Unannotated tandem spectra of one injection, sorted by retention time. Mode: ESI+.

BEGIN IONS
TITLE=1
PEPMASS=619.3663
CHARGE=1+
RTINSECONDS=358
139.0729 6
140.0810 4
181.0835 11
185.1170 5
195.0989 23
197.1145 9
239.1252 13
253.1409 34
255.1200 9
255.1565 15
295.1874 7
297.1665 18
311.1825 45
313.1626 7
351.2141 4
355.2086 17
369.2245 49
371.2050 7
413.2506 17
427.2664 54
429.2449 6
471.2939 7
485.3079 29
487.2846 18
499.3229 17
545.3276 34
559.3892 8
619.3647 100
END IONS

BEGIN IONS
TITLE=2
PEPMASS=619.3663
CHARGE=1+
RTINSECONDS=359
195.1450 14
197.1643 6
239.1793 7
253.1933 21
255.2520 14
295.2517 7
297.2357 14
311.2718 47
313.2839 8
353.2982 7
355.3197 18
369.3633 79
371.2421 11
413.3698 15
427.3818 82
429.3754 8
441.4236 9
471.4211 6
481.4061 15
485.4530 48
487.4436 42
499.4613 36
538.4797 9
545.4557 100
559.5029 45
561.4893 10
587.4990 9
601.5787 10
END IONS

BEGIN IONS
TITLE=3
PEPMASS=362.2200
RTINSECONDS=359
109.0622 6
115.0833 10
123.1315 16
153.1707 7
169.2085 15
185.1892 5
195.1732 5
215.2671 6
232.2548 6
251.2747 6
254.2754 7
255.3040 8
269.3389 5
281.2399 6
285.3512 7
292.3434 14
293.3433 6
299.3089 33
302.3561 6
303.3553 8
304.3499 7
316.3027 6
317.3048 16
327.3554 29
330.3048 9
344.3996 100
345.2993 60
346.3701 6
END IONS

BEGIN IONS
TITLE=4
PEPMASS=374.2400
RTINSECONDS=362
99.0906 9
109.0818 7
111.1014 6
123.1109 11
137.1636 7
153.1762 6
253.2517 7
255.2360 7
269.2724 7
271.3332 10
273.2844 6
289.2750 8
290.2790 12
291.2683 52
293.2766 19
300.3222 16
311.3136 100
314.3496 10
316.3031 6
318.2814 9
329.2840 44
338.2809 10
339.3731 19
342.2274 7
346.3517 6
355.4122 18
356.3690 64
357.3149 74
END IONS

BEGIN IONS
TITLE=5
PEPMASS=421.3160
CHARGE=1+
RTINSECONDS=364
359.3930 5
376.4055 29
377.3757 100
404.3455 16
END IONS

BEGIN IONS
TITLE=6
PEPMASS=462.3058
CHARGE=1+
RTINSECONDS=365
137.1043 8
139.1221 16
140.1665 12
157.0999 30
171.2059 16
172.1905 9
181.1961 9
215.2239 14
255.2570 19
295.2754 9
307.2372 8
330.3641 8
331.2890 8
334.3783 11
369.2976 69
382.4306 10
384.4008 11
387.4015 52
400.2432 46
403.3961 30
405.3773 64
417.5003 12
418.4239 44
427.4498 13
428.3202 9
431.3972 21
445.4498 100
446.2864 71
END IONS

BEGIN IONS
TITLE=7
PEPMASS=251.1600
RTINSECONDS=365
113.1217 5
123.1589 37
129.0483 6
149.1084 8
151.1814 6
154.1906 5
175.2269 8
179.2169 8
195.2134 5
205.2450 13
209.2265 13
215.2522 14
233.2776 100
END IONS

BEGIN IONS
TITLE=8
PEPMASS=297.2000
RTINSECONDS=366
102.1198 6
137.9793 5
139.1327 4
195.2290 6
196.2068 45
223.1402 8
237.3020 30
251.2768 5
265.3166 53
266.0803 4
279.3305 100
280.0833 16
END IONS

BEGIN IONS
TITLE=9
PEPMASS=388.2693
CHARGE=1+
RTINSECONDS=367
113.0898 8
123.1433 10
137.1747 7
141.1085 5
167.1821 9
179.2213 8
207.1984 9
225.2292 15
269.2964 5
271.3058 4
275.3159 4
285.2438 7
304.3676 13
307.3044 12
309.2859 5
314.3867 12
325.2925 100
343.3399 31
353.3264 13
356.3633 5
370.3709 46
371.3564 49
END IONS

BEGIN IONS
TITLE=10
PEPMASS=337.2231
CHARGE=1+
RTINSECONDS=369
226.2408 6
254.2079 8
293.2901 25
320.2488 22
321.2966 100
END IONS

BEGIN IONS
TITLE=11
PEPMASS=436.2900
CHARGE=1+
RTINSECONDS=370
99.1084 4
102.1341 13
116.1523 6
123.1555 8
157.0773 4
335.3846 8
372.3763 5
373.3625 34
390.4459 12
391.3789 100
392.3383 9
395.4540 5
400.4198 5
401.4430 7
404.4954 6
417.4802 6
418.4210 68
419.3745 22
END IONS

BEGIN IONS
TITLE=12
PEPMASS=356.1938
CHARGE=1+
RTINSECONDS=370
138.0535 18
156.1670 5
169.1791 5
197.2250 5
211.2660 4
251.2773 5
254.2786 12
258.2698 22
267.2660 5
270.2697 4
293.2706 21
295.3189 7
298.2881 12
299.3173 13
300.3547 15
310.3588 7
311.2600 35
312.3405 6
320.6605 6
321.3302 14
324.2910 9
338.3770 88
339.3112 100
341.3543 5
END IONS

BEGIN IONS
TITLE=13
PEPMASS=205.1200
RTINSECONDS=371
109.0728 9
135.1765 10
159.1908 6
161.1875 10
163.1996 42
177.1488 20
187.1926 100
187.9699 5
END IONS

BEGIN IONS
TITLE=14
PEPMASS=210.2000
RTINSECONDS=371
124.1643 9
149.1842 5
150.1753 10
153.1878 43
153.9981 6
192.2357 100
END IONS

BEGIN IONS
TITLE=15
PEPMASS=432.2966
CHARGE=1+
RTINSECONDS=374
96.9360 10
99.0927 10
109.1268 6
123.1220 17
125.1157 6
137.0655 9
153.0091 8
155.1831 7
157.0010 9
169.1990 10
181.1924 9
183.2357 6
311.2338 9
341.3834 6
344.3978 6
348.4063 8
359.2749 17
369.2933 72
372.3873 14
374.4621 11
386.3024 7
387.3543 35
396.3370 12
397.4771 26
400.3926 14
413.2317 6
414.4401 64
415.3918 100
END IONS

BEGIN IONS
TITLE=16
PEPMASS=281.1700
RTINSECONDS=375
123.1425 4
169.1520 5
211.1869 5
223.2793 15
235.2042 19
245.2965 8
249.2229 6
263.2829 100
END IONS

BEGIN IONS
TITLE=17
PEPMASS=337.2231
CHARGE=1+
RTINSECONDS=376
123.0806 4
252.1337 40
253.1372 100
277.1769 4
292.2013 13
309.1984 8
319.1845 22
END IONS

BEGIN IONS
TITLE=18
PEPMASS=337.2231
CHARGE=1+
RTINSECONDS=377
252.2744 10
253.2780 32
292.3656 14
309.3664 13
319.3622 100
320.3592 89
321.2514 5
END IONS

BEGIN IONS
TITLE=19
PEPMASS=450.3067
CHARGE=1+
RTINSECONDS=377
109.1021 6
113.1395 5
123.1217 17
125.1422 5
137.1281 5
141.0554 5
181.2142 7
292.2933 13
329.3782 5
335.3605 5
345.3099 6
348.4124 6
353.3764 8
369.3967 12
372.4579 5
374.3348 5
376.4525 5
386.3598 19
387.3764 45
391.4216 17
392.4174 100
393.3289 5
404.4203 10
405.2958 29
415.4179 7
418.5125 5
432.4768 37
433.4622 16
END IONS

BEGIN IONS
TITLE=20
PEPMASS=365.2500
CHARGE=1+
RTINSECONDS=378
140.1432 19
320.1966 100
346.2486 5
347.2513 14
348.2276 7
END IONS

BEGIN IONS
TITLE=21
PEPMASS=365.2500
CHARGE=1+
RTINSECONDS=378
320.3010 100
347.3590 18
348.3039 17
END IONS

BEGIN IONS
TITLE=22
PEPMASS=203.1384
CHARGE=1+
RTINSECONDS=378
74.1024 100
112.1220 18
113.1255 16
140.1447 15
143.1392 4
145.1572 7
155.1987 92
161.1716 8
170.1898 15
175.1136 12
185.1728 19
END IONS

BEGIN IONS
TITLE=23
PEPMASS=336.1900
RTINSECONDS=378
252.2519 55
252.8857 7
308.3610 18
318.3399 100
319.3888 5
END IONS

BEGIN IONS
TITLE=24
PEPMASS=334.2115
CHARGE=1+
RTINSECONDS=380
113.0792 10
171.1364 9
250.2264 58
251.1401 21
260.3071 26
271.2970 6
289.2457 6
293.3444 4
306.3068 7
316.3057 100
317.3336 8
END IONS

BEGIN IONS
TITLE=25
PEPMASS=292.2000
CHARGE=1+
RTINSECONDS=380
123.1591 4
190.2148 4
204.2316 7
209.1934 62
216.1920 4
218.2130 5
232.2433 12
234.2484 11
246.2395 5
247.2733 6
274.3065 100
END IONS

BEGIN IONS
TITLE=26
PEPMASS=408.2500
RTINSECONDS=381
292.3029 100
292.9787 10
332.3650 27
360.3726 13
361.3586 5
390.4024 5
END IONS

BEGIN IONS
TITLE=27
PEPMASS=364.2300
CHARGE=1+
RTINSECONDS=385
140.1432 12
224.1867 10
263.1753 5
292.2016 6
346.2486 100
END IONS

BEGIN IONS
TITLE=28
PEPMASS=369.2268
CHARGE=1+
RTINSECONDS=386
109.1011 5
113.0595 5
123.0418 9
123.0799 8
123.1169 6
140.1075 6
140.1432 10
165.0882 5
177.0876 9
179.1044 6
181.0829 9
183.0624 7
223.0942 5
235.1318 5
237.1108 7
237.1470 7
253.1416 7
295.1497 9
295.1870 7
305.1702 7
309.2033 7
311.1833 5
313.2479 5
326.1632 5
337.1983 9
350.1630 5
352.1413 7
369.2219 100
END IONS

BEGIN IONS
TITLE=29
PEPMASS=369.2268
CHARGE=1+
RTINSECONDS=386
123.1522 8
137.1048 10
177.1639 8
179.1688 11
183.2377 14
195.1943 12
197.1053 6
215.2174 6
235.2453 7
237.2868 20
251.3014 8
253.2332 12
256.2865 7
267.2291 7
279.1961 10
281.2877 6
285.2601 7
293.3515 8
295.3062 34
305.2836 8
309.3812 30
311.3698 29
324.3687 11
327.2871 7
333.4114 12
337.3235 39
351.3480 100
352.3751 23
END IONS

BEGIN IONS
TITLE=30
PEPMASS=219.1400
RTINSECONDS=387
159.1802 6
161.1946 10
163.2001 4
175.1726 7
191.2185 9
201.2336 100
201.9252 6
END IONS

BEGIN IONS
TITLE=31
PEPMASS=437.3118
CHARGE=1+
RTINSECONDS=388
292.2018 48
293.2050 100
393.2574 23
END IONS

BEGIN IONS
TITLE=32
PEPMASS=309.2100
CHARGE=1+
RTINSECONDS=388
138.1532 14
139.0795 18
151.1123 29
155.1885 14
169.2203 9
181.2120 31
185.2360 20
201.1000 9
209.2216 16
221.2621 25
225.2652 31
227.2802 18
233.1257 26
251.2479 100
263.2713 53
264.3211 11
277.3258 37
281.3201 10
END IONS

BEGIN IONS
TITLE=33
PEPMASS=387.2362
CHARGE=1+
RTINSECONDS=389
105.1399 10
122.9703 9
181.1836 14
195.1568 10
197.2315 16
211.2113 8
255.3045 16
271.1845 47
281.2660 10
285.2706 7
297.3541 7
299.2896 17
303.3022 7
313.3554 16
324.3350 28
327.3287 24
328.3933 10
329.3866 14
341.3318 16
342.3210 47
343.3380 8
344.6878 6
345.3970 7
351.3757 15
355.3506 19
357.3698 7
369.3673 100
370.3102 68
END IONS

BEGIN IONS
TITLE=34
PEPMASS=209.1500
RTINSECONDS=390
135.1695 13
149.1498 10
153.1616 6
167.0985 9
191.1859 100
191.9420 15
END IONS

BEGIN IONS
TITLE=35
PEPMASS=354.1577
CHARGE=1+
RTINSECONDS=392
137.1734 7
164.1973 12
175.2134 5
222.1799 15
241.1834 12
256.2787 5
258.2473 5
280.2971 7
291.2249 4
296.2537 9
298.1366 4
309.2824 13
318.2913 10
322.3470 7
336.3348 100
337.3084 19
END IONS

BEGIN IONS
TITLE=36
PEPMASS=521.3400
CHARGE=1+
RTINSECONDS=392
123.0409 21
139.0942 6
157.1475 14
181.2278 40
195.1759 7
196.2493 11
197.2396 9
215.1026 98
253.2725 7
292.3189 11
339.3510 18
348.3947 7
409.3870 32
411.3348 11
427.2962 26
445.3136 88
447.1656 8
458.3777 19
461.4842 17
462.7591 12
463.4451 100
475.6836 8
476.5240 12
489.4833 24
491.5529 8
502.6831 8
503.4929 66
504.5006 14
END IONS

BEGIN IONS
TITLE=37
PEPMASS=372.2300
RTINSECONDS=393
269.2743 4
288.2336 100
289.2628 9
309.2838 15
326.2689 5
327.2591 41
354.2706 70
355.2605 45
END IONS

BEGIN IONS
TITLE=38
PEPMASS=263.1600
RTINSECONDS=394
125.1556 12
132.1603 6
149.1110 20
170.1421 44
189.1781 6
203.2245 11
205.2599 14
217.2590 10
221.1029 6
227.2840 7
235.2499 12
245.2649 100
246.2278 8
END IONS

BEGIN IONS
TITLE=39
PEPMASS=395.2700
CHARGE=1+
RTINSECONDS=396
140.1430 9
263.1618 5
266.1495 57
277.1790 4
292.1962 6
308.1967 100
319.1838 11
332.1965 33
332.2404 5
339.2272 8
349.2322 8
350.2070 76
END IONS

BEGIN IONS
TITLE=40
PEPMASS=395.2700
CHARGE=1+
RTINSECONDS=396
318.3490 4
319.2882 15
350.3377 100
351.0991 5
377.3922 11
378.3783 45
END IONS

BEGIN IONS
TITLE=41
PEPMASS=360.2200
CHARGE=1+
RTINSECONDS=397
97.1119 7
99.1079 9
109.0715 7
125.1312 5
127.1173 6
137.1374 6
139.1250 6
154.1724 8
157.1068 6
179.1135 6
237.2958 7
244.2799 9
251.2141 5
252.1696 10
262.2773 9
276.2197 14
277.2433 15
279.2882 5
286.3376 8
297.2804 36
304.2349 5
315.3094 27
316.2802 11
318.3765 5
325.3133 19
341.3434 7
342.3110 100
343.2626 51
END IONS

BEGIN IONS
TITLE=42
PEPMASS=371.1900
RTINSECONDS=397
255.1200 8
283.1877 4
287.0985 4
326.1625 100
354.1585 9
END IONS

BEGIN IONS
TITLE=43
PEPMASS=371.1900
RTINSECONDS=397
255.2272 5
326.3120 100
353.3157 16
354.2883 79
END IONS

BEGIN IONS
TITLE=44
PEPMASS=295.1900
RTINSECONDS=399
95.0856 5
97.0648 5
99.0440 6
107.0856 4
109.1011 10
111.0805 3
113.0597 5
119.0854 3
121.1010 3
123.0803 13
123.1167 4
125.0958 5
135.1164 3
137.0960 13
139.1114 3
149.0593 3
149.0960 7
159.1164 4
179.1061 3
219.1375 3
221.1164 3
237.1485 6
249.1851 4
259.1687 8
265.1772 5
277.1791 14
277.2159 12
295.1877 100
END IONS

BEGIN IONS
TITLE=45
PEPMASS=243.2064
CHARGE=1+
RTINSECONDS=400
163.1931 7
173.1984 13
187.1465 5
191.1891 5
197.1977 8
207.2375 11
208.2154 100
208.8724 15
215.2643 6
226.2343 68
227.0143 5
END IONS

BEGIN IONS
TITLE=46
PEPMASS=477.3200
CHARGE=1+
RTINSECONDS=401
140.1754 22
167.1800 7
181.1578 7
195.0531 12
211.0540 8
292.3441 12
297.3136 7
364.4279 52
365.4448 41
372.3982 33
375.4308 7
376.4043 19
378.4333 25
390.4215 14
401.3970 16
403.4979 8
413.4371 12
414.3996 17
417.2924 19
419.4218 50
432.5118 26
441.3407 14
442.4792 20
445.4080 32
447.4777 21
458.4494 27
459.4876 100
460.4275 47
END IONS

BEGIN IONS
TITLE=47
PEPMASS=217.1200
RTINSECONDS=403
95.1326 7
149.0857 100
157.1804 5
161.2042 19
175.1393 40
175.9026 8
189.2277 63
190.0153 5
200.1682 4
END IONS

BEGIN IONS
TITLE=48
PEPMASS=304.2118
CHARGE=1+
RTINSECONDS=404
113.1247 14
125.0689 5
127.1678 17
139.1626 6
141.1338 12
149.1855 10
211.1880 69
221.8860 4
237.2844 28
244.1496 9
246.1360 15
257.7243 5
269.3357 37
276.2000 5
286.2823 100
287.3062 77
END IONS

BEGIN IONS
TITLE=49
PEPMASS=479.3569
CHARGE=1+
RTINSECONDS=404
102.1276 5
140.1433 8
203.1389 12
292.2016 100
346.2470 4
376.2595 6
392.2529 13
416.2899 9
END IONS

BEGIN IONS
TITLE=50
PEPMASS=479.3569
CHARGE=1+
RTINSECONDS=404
277.3162 11
292.3654 15
364.4471 11
392.3949 100
403.4528 10
419.5065 7
421.4848 12
433.4800 6
434.4525 12
461.5336 21
462.5020 32
END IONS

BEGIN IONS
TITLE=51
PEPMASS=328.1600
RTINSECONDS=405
140.1117 6
212.2685 5
222.2614 7
228.2772 9
239.2731 4
244.0651 8
245.1767 30
284.1679 19
285.1216 11
286.3091 5
292.3446 9
310.3346 100
END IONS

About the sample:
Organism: Homo sapiens
Instrument: LTQ Orbitrap Velos
Preparation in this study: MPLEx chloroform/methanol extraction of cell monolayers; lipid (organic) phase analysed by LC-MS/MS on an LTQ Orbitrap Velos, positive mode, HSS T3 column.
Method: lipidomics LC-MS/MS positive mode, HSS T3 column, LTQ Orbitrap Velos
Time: 0 h
Material: primary human airway epithelial cells
Treatment: icMERS-CoV infection
Dataset: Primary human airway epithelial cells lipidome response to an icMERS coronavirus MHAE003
